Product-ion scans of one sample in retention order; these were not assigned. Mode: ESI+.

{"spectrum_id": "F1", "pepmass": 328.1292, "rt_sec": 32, "MZ": [87.004, 91.028, 97.002, 103.029, 105.045, 107.025, 112.015, 120.057, 121.061, 127.015, 130.042, 131.026, 132.058, 133.061, 134.074, 143.036, 144.059, 156.060, 161.048, 162.071, 166.066, 174.072, 178.067, 186.074, 198.074, 202.069, 204.086, 228.086, 244.083, 246.097, 264.109, 265.113, 292.106, 293.110, 310.117, 311.120], "abundance": [5, 8, 5, 7, 7, 4, 9, 100, 4, 7, 9, 10, 56, 5, 4, 9, 13, 5, 16, 11, 31, 5, 13, 3, 7, 5, 3, 5, 8, 23, 67, 10, 46, 8, 24, 3]}

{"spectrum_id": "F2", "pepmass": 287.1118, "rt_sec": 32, "MZ": [82.037, 124.052, 128.048, 134.038, 150.070, 152.050, 162.071, 177.083, 179.099, 180.047, 180.102, 196.079, 198.059, 223.092, 224.094, 241.103, 269.101, 287.111], "abundance": [4, 4, 11, 8, 24, 6, 4, 4, 43, 3, 6, 8, 8, 100, 10, 21, 4, 10]}

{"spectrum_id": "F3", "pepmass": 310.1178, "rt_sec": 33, "MZ": [91.028, 97.003, 103.030, 105.046, 107.024, 108.023, 110.046, 112.012, 117.045, 120.057, 121.060, 127.015, 130.042, 131.024, 132.058, 133.061, 143.035, 144.058, 161.047, 162.070, 164.088, 166.067, 174.069, 175.064, 180.069, 198.073, 204.083, 210.094, 212.113, 244.084, 244.140, 246.097, 258.119, 264.111, 265.111, 292.105], "abundance": [5, 4, 5, 4, 5, 4, 5, 5, 4, 100, 8, 6, 9, 4, 33, 4, 7, 8, 6, 8, 6, 30, 4, 5, 4, 4, 5, 5, 4, 6, 10, 12, 5, 20, 5, 8]}

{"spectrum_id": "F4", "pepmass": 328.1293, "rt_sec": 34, "MZ": [87.004, 91.028, 97.002, 103.029, 105.045, 112.014, 120.057, 121.061, 127.016, 130.042, 131.027, 132.058, 133.061, 134.073, 143.036, 144.059, 149.038, 156.061, 161.048, 162.072, 166.066, 174.072, 178.067, 198.074, 202.069, 204.084, 228.088, 244.082, 246.098, 247.101, 264.110, 265.113, 292.106, 293.110, 310.117, 311.121], "abundance": [6, 9, 8, 9, 8, 10, 100, 5, 10, 12, 9, 68, 9, 4, 13, 15, 4, 6, 17, 17, 36, 4, 12, 7, 7, 5, 6, 10, 27, 3, 78, 11, 61, 5, 26, 3]}

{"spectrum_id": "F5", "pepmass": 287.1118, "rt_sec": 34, "MZ": [82.037, 124.052, 128.047, 134.037, 150.070, 152.050, 162.071, 177.083, 179.099, 180.102, 196.079, 198.058, 223.092, 224.095, 241.104, 269.099, 287.110], "abundance": [3, 4, 11, 8, 27, 4, 4, 5, 41, 4, 7, 7, 100, 11, 18, 3, 12]}

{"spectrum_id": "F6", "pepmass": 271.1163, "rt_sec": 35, "MZ": [82.037, 128.048, 134.074, 136.053, 151.102, 154.065, 162.071, 179.099, 180.083, 181.080, 208.080, 225.107, 226.109, 254.087, 271.116], "abundance": [6, 12, 4, 4, 5, 3, 22, 71, 14, 4, 14, 100, 10, 11, 31]}

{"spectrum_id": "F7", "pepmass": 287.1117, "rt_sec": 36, "MZ": [128.048, 134.038, 150.070, 152.050, 162.071, 177.084, 179.099, 180.047, 180.102, 196.079, 198.059, 223.092, 224.094, 241.103, 269.100, 287.111], "abundance": [12, 8, 23, 6, 4, 4, 41, 3, 4, 7, 7, 100, 10, 16, 4, 11]}

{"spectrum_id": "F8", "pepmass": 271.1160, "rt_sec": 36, "MZ": [82.038, 128.048, 154.066, 162.071, 179.099, 180.084, 181.081, 208.080, 225.107, 226.109, 254.088, 271.116], "abundance": [4, 11, 3, 19, 68, 16, 4, 14, 100, 10, 11, 27]}

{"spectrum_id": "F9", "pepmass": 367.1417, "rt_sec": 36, "MZ": [118.041, 120.057, 127.014, 130.042, 132.058, 144.059, 145.061, 146.039, 147.043, 156.060, 166.066, 168.061, 169.061, 170.040, 172.043, 183.075, 184.057, 188.053, 189.055, 198.074, 200.038, 202.063, 212.055, 218.051, 220.064, 229.082, 230.067, 230.085, 240.089, 258.099, 276.111, 303.123, 314.091, 331.118, 332.104, 349.130], "abundance": [13, 22, 5, 24, 16, 34, 4, 68, 6, 36, 7, 17, 4, 14, 12, 18, 7, 100, 9, 5, 4, 8, 4, 14, 6, 39, 6, 6, 5, 14, 13, 7, 4, 5, 23, 8]}

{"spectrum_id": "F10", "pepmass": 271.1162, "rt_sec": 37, "MZ": [82.038, 128.048, 134.073, 136.052, 151.102, 154.066, 162.071, 163.074, 179.099, 180.084, 181.079, 208.080, 225.108, 226.109, 254.089, 271.116], "abundance": [4, 11, 3, 3, 4, 3, 29, 3, 78, 16, 4, 14, 100, 12, 11, 27]}

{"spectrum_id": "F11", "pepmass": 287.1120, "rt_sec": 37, "MZ": [82.038, 84.052, 124.052, 128.047, 134.037, 136.053, 150.071, 152.049, 162.070, 179.099, 180.101, 194.063, 196.079, 198.059, 223.092, 224.095, 241.103, 287.112], "abundance": [5, 3, 6, 16, 5, 3, 29, 6, 5, 47, 4, 4, 8, 8, 100, 10, 22, 11]}

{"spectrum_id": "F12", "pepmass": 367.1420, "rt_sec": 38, "MZ": [118.042, 120.056, 130.042, 131.043, 132.058, 144.059, 145.062, 146.039, 147.044, 156.060, 157.064, 159.072, 168.061, 170.041, 172.042, 182.038, 183.074, 184.076, 185.084, 188.053, 189.055, 198.073, 200.038, 202.066, 205.080, 218.050, 229.081, 230.069, 240.088, 258.099, 276.111, 303.121, 331.121, 332.103, 333.107, 349.128], "abundance": [13, 7, 32, 5, 16, 32, 6, 76, 6, 35, 6, 7, 16, 17, 10, 6, 14, 5, 5, 100, 13, 5, 6, 10, 5, 17, 35, 9, 8, 13, 13, 10, 7, 25, 6, 6]}

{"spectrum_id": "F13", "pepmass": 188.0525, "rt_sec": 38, "MZ": [86.069, 91.028, 115.030, 116.036, 117.035, 118.041, 119.044, 142.044, 143.051, 144.058, 146.038, 147.041, 155.040, 170.040], "abundance": [3, 17, 32, 6, 15, 100, 7, 24, 67, 28, 37, 3, 6, 10]}

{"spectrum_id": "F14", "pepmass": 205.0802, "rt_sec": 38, "MZ": [91.028, 115.030, 117.035, 118.041, 119.044, 130.042, 132.058, 142.043, 143.051, 144.059, 145.062, 146.039, 147.042, 155.039, 159.071, 170.041, 188.052], "abundance": [6, 18, 11, 100, 7, 14, 27, 20, 42, 41, 3, 96, 8, 4, 15, 19, 14]}

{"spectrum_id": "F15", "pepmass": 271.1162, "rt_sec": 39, "MZ": [82.038, 128.047, 134.075, 151.102, 162.071, 179.099, 180.084, 208.081, 225.108, 226.109, 254.089, 271.116], "abundance": [3, 5, 3, 3, 22, 72, 15, 14, 100, 11, 12, 13]}

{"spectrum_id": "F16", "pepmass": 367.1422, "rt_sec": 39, "MZ": [118.042, 130.042, 132.057, 144.059, 145.060, 146.039, 147.042, 154.031, 156.059, 157.063, 158.073, 159.071, 168.061, 170.040, 172.042, 182.041, 183.076, 184.058, 188.052, 189.055, 200.039, 202.068, 218.050, 220.066, 229.082, 230.078, 240.087, 254.068, 258.099, 276.111, 281.134, 303.122, 331.119, 332.104, 333.105, 349.130], "abundance": [9, 28, 15, 30, 4, 66, 6, 5, 31, 5, 3, 6, 17, 11, 9, 4, 13, 6, 100, 9, 4, 9, 16, 5, 35, 5, 6, 3, 17, 13, 3, 9, 5, 23, 3, 9]}

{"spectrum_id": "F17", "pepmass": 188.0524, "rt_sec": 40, "MZ": [91.028, 115.030, 116.036, 117.034, 118.041, 119.044, 142.043, 143.051, 144.058, 146.038, 155.040, 170.040], "abundance": [21, 38, 9, 15, 100, 8, 24, 65, 26, 28, 4, 10]}

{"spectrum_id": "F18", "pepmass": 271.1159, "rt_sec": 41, "MZ": [82.038, 128.048, 151.102, 162.071, 179.099, 180.084, 180.099, 208.080, 225.108, 226.109, 254.088, 271.116], "abundance": [3, 5, 4, 22, 78, 12, 9, 14, 100, 11, 12, 11]}

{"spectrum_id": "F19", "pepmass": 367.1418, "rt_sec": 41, "MZ": [97.003, 110.044, 118.043, 130.043, 132.058, 144.059, 145.062, 146.039, 147.040, 154.032, 156.060, 157.064, 159.072, 168.062, 170.041, 170.075, 172.041, 183.074, 184.058, 186.074, 188.052, 189.056, 198.072, 200.040, 202.068, 218.050, 220.064, 229.082, 230.083, 240.087, 258.097, 259.100, 276.111, 303.124, 332.102, 349.131], "abundance": [5, 4, 9, 28, 15, 30, 5, 72, 8, 4, 28, 4, 5, 17, 11, 5, 7, 14, 8, 6, 100, 16, 5, 5, 8, 12, 4, 34, 5, 6, 13, 4, 12, 7, 20, 9]}

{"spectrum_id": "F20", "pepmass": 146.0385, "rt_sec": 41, "MZ": [65.011, 84.018, 89.012, 90.019, 91.028, 92.031, 115.029, 116.034, 117.033, 118.040, 119.046, 127.031, 128.033, 142.041, 143.051, 144.059], "abundance": [7, 15, 13, 7, 100, 8, 27, 10, 98, 74, 7, 7, 5, 8, 41, 51]}

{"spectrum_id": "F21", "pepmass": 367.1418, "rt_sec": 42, "MZ": [118.040, 130.042, 131.048, 132.058, 144.059, 145.059, 146.039, 147.041, 156.060, 157.060, 158.077, 159.071, 168.060, 170.040, 171.075, 172.042, 182.040, 183.073, 186.076, 188.052, 189.055, 200.038, 202.064, 205.081, 210.075, 218.050, 220.061, 229.082, 230.068, 258.098, 276.109, 303.124, 314.090, 331.118, 332.102, 349.128], "abundance": [10, 26, 4, 15, 32, 10, 69, 7, 33, 4, 5, 9, 17, 8, 5, 12, 4, 12, 8, 100, 13, 5, 9, 5, 5, 11, 5, 37, 6, 17, 11, 12, 5, 4, 28, 6]}

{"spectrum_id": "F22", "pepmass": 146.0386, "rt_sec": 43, "MZ": [65.010, 84.018, 89.011, 90.020, 91.028, 92.032, 115.030, 116.035, 117.034, 118.041, 119.043, 127.032, 128.031, 129.032, 142.042, 143.051, 144.059], "abundance": [4, 8, 8, 3, 100, 5, 23, 8, 67, 51, 6, 3, 4, 4, 5, 32, 36]}

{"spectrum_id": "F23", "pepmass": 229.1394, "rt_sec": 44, "MZ": [69.041, 70.036, 84.054, 85.001, 86.069, 93.043, 116.047, 117.050, 121.013, 127.009, 128.048, 132.079, 158.062, 168.062, 170.061, 173.063, 186.084], "abundance": [6, 38, 4, 36, 60, 4, 100, 4, 3, 6, 4, 3, 6, 3, 4, 5, 3]}

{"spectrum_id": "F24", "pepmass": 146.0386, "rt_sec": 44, "MZ": [65.009, 84.016, 89.011, 90.018, 91.028, 92.032, 115.030, 116.032, 117.034, 118.041, 119.044, 128.026, 142.041, 143.051, 144.059], "abundance": [5, 9, 15, 8, 100, 4, 23, 6, 80, 67, 9, 4, 9, 44, 39]}

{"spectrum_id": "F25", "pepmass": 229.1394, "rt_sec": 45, "MZ": [69.040, 70.037, 84.051, 85.001, 86.069, 93.044, 116.046, 117.050, 118.922, 120.057, 127.009, 139.029, 144.083, 158.064, 198.104], "abundance": [5, 34, 4, 20, 55, 4, 100, 5, 3, 4, 4, 6, 3, 4, 3]}

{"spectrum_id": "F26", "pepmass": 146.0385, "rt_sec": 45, "MZ": [84.018, 89.012, 90.020, 91.027, 92.031, 103.030, 115.029, 116.034, 117.034, 118.041, 119.044, 127.030, 128.028, 142.042, 143.051, 144.058], "abundance": [6, 9, 4, 100, 5, 4, 18, 8, 75, 72, 6, 6, 6, 9, 29, 38]}

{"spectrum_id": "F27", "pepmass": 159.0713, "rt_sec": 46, "MZ": [79.025, 89.012, 90.019, 91.028, 104.021, 105.046, 112.051, 115.030, 116.027, 117.033, 118.035, 130.042, 131.046, 132.021, 132.058, 133.062, 140.028, 142.043, 143.052, 157.057, 159.071], "abundance": [4, 4, 9, 9, 4, 12, 8, 55, 12, 84, 6, 100, 13, 4, 82, 5, 15, 34, 9, 5, 9]}

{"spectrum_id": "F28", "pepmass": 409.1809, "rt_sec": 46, "MZ": [144.059, 146.039, 159.072, 188.053, 189.056, 205.080], "abundance": [6, 24, 5, 100, 13, 14]}

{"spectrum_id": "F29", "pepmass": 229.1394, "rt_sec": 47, "MZ": [69.041, 70.036, 84.053, 85.001, 86.069, 87.071, 110.047, 116.047, 117.050, 168.059, 198.105], "abundance": [4, 30, 4, 19, 63, 3, 3, 100, 7, 4, 6]}

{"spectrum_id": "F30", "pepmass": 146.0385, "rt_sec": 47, "MZ": [65.009, 77.012, 89.012, 90.019, 91.028, 92.031, 115.030, 116.031, 117.033, 118.041, 119.044, 127.031, 128.026, 142.043, 143.051, 144.058, 146.039], "abundance": [5, 4, 8, 7, 100, 9, 29, 6, 79, 64, 7, 5, 8, 6, 34, 42, 5]}

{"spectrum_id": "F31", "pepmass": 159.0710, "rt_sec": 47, "MZ": [84.054, 89.011, 90.019, 103.030, 105.046, 112.052, 115.030, 116.027, 117.034, 118.039, 130.043, 131.048, 132.058, 133.042, 133.064, 140.028, 142.044, 143.049, 157.057, 159.072], "abundance": [4, 5, 6, 7, 12, 12, 64, 20, 100, 6, 94, 14, 89, 5, 6, 16, 41, 12, 4, 15]}

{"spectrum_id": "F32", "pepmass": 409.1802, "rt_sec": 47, "MZ": [144.059, 146.039, 147.041, 159.071, 188.052, 189.056, 205.080], "abundance": [5, 26, 4, 4, 100, 12, 16]}

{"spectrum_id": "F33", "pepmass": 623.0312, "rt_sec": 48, "MZ": [289.931, 309.941, 331.944, 351.955, 353.948, 393.963, 413.971, 415.966, 455.983, 457.977, 475.990, 477.986, 540.004, 541.006, 558.014, 623.032], "abundance": [5, 4, 7, 5, 4, 14, 9, 10, 13, 4, 20, 29, 73, 9, 25, 100]}

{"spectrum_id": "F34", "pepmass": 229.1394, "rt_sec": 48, "MZ": [69.040, 70.036, 85.001, 86.069, 116.046, 117.050, 120.056, 127.009, 133.028, 139.028, 158.066, 229.136], "abundance": [7, 30, 9, 69, 100, 4, 4, 4, 5, 5, 4, 5]}

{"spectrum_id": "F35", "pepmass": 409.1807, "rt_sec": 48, "MZ": [144.059, 146.039, 159.072, 188.053, 189.056, 205.080], "abundance": [5, 25, 5, 100, 11, 14]}

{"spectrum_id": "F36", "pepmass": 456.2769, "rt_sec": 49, "MZ": [95.034, 96.037, 127.010, 146.039, 149.075, 154.113, 158.095, 166.066, 166.104, 167.108, 184.116, 185.117, 188.052, 189.056, 192.085, 198.106, 209.111, 227.123, 249.147, 250.152, 261.146, 262.149, 278.173, 279.179, 304.155, 321.181, 322.183, 336.179, 337.250, 338.252, 353.212, 380.258, 381.254, 382.249, 412.286, 413.286], "abundance": [26, 4, 4, 4, 13, 18, 4, 4, 18, 4, 31, 7, 23, 5, 5, 5, 4, 9, 7, 4, 18, 4, 51, 8, 5, 32, 11, 6, 100, 20, 16, 70, 27, 7, 18, 5]}

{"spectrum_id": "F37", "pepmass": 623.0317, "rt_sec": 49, "MZ": [269.924, 289.932, 329.947, 331.944, 333.939, 351.954, 373.959, 393.964, 413.968, 415.966, 455.984, 475.988, 477.985, 540.004, 541.007, 558.015, 623.031], "abundance": [4, 8, 4, 8, 4, 6, 4, 17, 9, 11, 16, 17, 35, 89, 10, 27, 100]}

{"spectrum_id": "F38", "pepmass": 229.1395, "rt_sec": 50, "MZ": [69.040, 70.036, 71.039, 86.069, 95.033, 116.046, 117.051, 127.008, 138.107, 156.062, 158.062, 198.107], "abundance": [4, 47, 3, 73, 3, 100, 7, 3, 3, 3, 7, 3]}

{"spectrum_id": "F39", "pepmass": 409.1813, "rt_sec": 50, "MZ": [144.059, 146.039, 159.071, 188.052, 189.056, 205.080], "abundance": [5, 26, 6, 100, 12, 12]}

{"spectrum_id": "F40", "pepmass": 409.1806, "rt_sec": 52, "MZ": [144.060, 146.038, 147.041, 159.071, 188.052, 189.056, 205.080], "abundance": [5, 25, 3, 4, 100, 13, 14]}

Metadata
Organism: Lycoperdon nigrescens
Acquired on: impact HD
This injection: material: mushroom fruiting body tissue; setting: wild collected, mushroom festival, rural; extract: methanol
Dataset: Mount Pisgah Mushrooms 2019 Samples
Repository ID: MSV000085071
